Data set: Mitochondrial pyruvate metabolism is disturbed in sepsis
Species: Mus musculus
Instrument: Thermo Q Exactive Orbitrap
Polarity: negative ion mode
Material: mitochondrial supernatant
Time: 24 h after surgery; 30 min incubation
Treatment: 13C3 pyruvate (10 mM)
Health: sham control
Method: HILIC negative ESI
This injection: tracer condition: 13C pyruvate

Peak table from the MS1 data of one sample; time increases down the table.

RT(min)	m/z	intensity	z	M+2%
24.34	227.142	3.5e6	-	-
24.34	476.282	2.7e6	-	-
24.34	523.339	1.5e6	-	-
24.34	724.412	8.3e5	-	-
24.34	388.196	4.3e5	-	-
24.34	636.495	3.3e5	-	-
24.35	311.121	9.0e5	-	-
24.35	553.312	5.9e5	-	-
24.35	75.034	4.3e5	-	-
24.35	456.315	3.5e5	-	-
24.36	262.120	1.4e6	-	-
24.36	497.286	4.5e5	-	-
24.36	289.139	3.8e5	-	-
24.36	380.076	3.7e5	-	-
24.37	475.278	1.0e7	-	-
24.37	226.138	6.5e6	-	-
24.37	455.302	4.0e6	-	-
24.37	113.024	1.6e6	-	-
24.37	437.222	9.3e5	-	-
24.37	493.327	6.8e5	-	-
24.37	342.154	4.5e5	-	-
24.37	228.145	4.5e5	-	-
24.37	170.115	4.0e5	-	-
24.37	346.101	3.7e5	-	-
24.37	336.147	3.7e5	-	-
24.37	586.236	3.3e5	-	-
24.37	285.189	3.2e5	-	-
24.37	415.243	3.1e5	-	-
24.38	308.146	4.5e6	1	-
24.38	284.102	7.5e5	-	-
24.38	453.309	5.9e5	-	-
24.38	628.283	5.0e5	-	-
24.38	229.154	3.8e5	-	-
24.38	725.415	3.6e5	-	-
24.39	128.108	4.4e6	-	-
24.39	226.151	4.0e6	-	-
24.39	226.153	1.5e6	-	-
24.41	226.137	2.3e6	-	-
24.41	322.131	1.4e6	-	-
24.41	456.305	4.8e5	-	-
24.41	170.122	3.2e5	-	-
24.41	226.608	3.1e5	-	-
24.42	226.180	7.1e5	-	-
24.42	271.173	5.7e5	-	-
24.42	453.279	4.6e5	-	-
24.43	226.161	4.8e5	-	-
24.43	157.051	3.6e5	-	-
24.44	284.149	1.9e6	-	-
24.44	507.344	1.1e6	1	-
24.44	152.072	3.5e5	-	-
24.45	101.024	9.7e6	1	-
24.45	258.134	9.1e6	1	-
24.45	201.132	4.4e5	-	-
24.45	507.268	3.8e5	-	-
24.45	553.349	3.6e5	-	-
24.46	512.334	1.7e6	1	-
24.46	468.307	3.8e5	-	-
24.46	310.125	3.7e5	-	-
24.47	299.196	4.1e5	-	-
24.47	540.365	4.1e5	-	-
24.47	154.124	3.4e5	-	-
24.47	536.370	3.1e5	-	-
24.48	286.265	4.2e5	-	-
24.50	123.081	3.1e5	-	-
24.50	200.129	3.8e6	-	-
24.51	102.056	3.4e5	-	-
24.52	301.175	5.6e5	-	-
24.53	539.333	1.3e6	1	-
24.53	481.328	5.5e5	-	-
24.54	285.181	1.3e6	1	-
24.54	243.123	5.0e5	-	-
24.56	267.170	4.3e5	-	-
24.56	528.328	3.7e5	-	-
24.56	156.067	3.1e5	-	-
24.56	323.196	3.1e5	-	-
24.57	345.201	3.9e5	-	-
24.59	525.354	2.3e6	-	-
24.60	327.191	7.0e5	-	-
24.60	208.098	3.7e5	-	-
24.61	574.386	7.8e5	1	-
24.63	509.359	1.2e6	-	-
24.64	212.165	5.4e6	-	-
24.64	113.024	2.1e6	-	-
24.64	385.269	6.9e5	-	-
24.64	225.113	3.6e5	-	-
24.66	270.206	1.3e6	-	-
24.67	301.248	7.2e5	-	-
24.67	251.176	5.6e5	-	-
24.68	258.170	2.4e6	-	-
24.68	197.118	1.8e6	-	-
24.68	241.127	5.1e5	-	-
24.68	265.131	3.1e5	-	-
24.69	142.124	5.1e6	1	-
24.69	511.339	3.1e6	1	-
24.69	566.454	2.8e6	1	-
24.69	328.175	1.0e6	-	-
24.69	340.303	9.6e5	-	-
24.69	370.258	5.3e5	-	-
24.69	283.201	5.0e5	-	-
24.69	343.222	3.3e5	-	-
